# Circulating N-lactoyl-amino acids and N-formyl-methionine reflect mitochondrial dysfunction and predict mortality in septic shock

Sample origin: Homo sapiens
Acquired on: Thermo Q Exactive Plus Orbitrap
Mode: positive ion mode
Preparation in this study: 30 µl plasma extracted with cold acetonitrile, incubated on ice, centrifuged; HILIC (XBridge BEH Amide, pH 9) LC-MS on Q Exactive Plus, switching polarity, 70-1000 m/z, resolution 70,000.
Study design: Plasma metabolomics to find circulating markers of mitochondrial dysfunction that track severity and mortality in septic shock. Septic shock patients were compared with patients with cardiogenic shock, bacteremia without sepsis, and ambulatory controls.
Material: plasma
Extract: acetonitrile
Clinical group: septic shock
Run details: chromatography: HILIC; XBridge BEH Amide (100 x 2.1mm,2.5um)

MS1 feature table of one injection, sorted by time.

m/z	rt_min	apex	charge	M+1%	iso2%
122.027	4.87	6.4e4	-	-	-
370.962	4.87	6.3e4	-	-	-
112.087	4.87	5.0e4	-	-	-
188.092	4.87	5.0e4	-	-	-
115.087	4.87	4.3e4	-	-	-
122.071	4.87	3.4e4	-	-	-
243.101	4.89	7.3e5	-	-	-
121.040	4.89	4.9e5	-	-	-
130.050	4.89	4.9e5	-	-	-
218.054	4.89	4.9e5	-	-	-
104.082	4.89	2.7e5	-	-	-
234.027	4.89	2.7e5	-	-	-
228.098	4.89	2.1e5	-	-	-
315.127	4.89	1.7e5	-	-	-
315.105	4.89	1.5e5	-	-	-
473.995	4.89	1.4e5	-	-	-
120.102	4.89	1.4e5	-	-	-
495.976	4.89	1.3e5	-	-	-
454.601	4.89	1.2e5	-	-	-
137.027	4.89	1.1e5	-	-	-
150.000	4.89	1.0e5	-	-	-
218.092	4.89	1.0e5	-	-	-
156.077	4.89	9.7e4	-	-	-
143.049	4.89	8.7e4	-	-	-
628.128	4.89	6.6e4	-	-	-
260.053	4.89	6.3e4	-	-	-
124.039	4.89	4.9e4	-	-	-
73.087	4.89	4.9e4	-	-	-
127.019	4.89	4.6e4	-	-	-
330.098	4.89	4.2e4	-	-	-
245.124	4.89	4.1e4	-	-	-
551.025	4.89	4.1e4	-	-	-
159.064	4.89	4.0e4	-	-	-
100.039	4.89	3.9e4	-	-	-
262.165	4.91	7.8e5	1	11	-
398.033	4.91	4.1e5	-	-	-
523.048	4.91	3.8e5	-	-	-
420.015	4.91	2.9e5	-	-	-
251.037	4.91	2.2e5	-	-	-
273.018	4.91	1.7e5	-	-	-
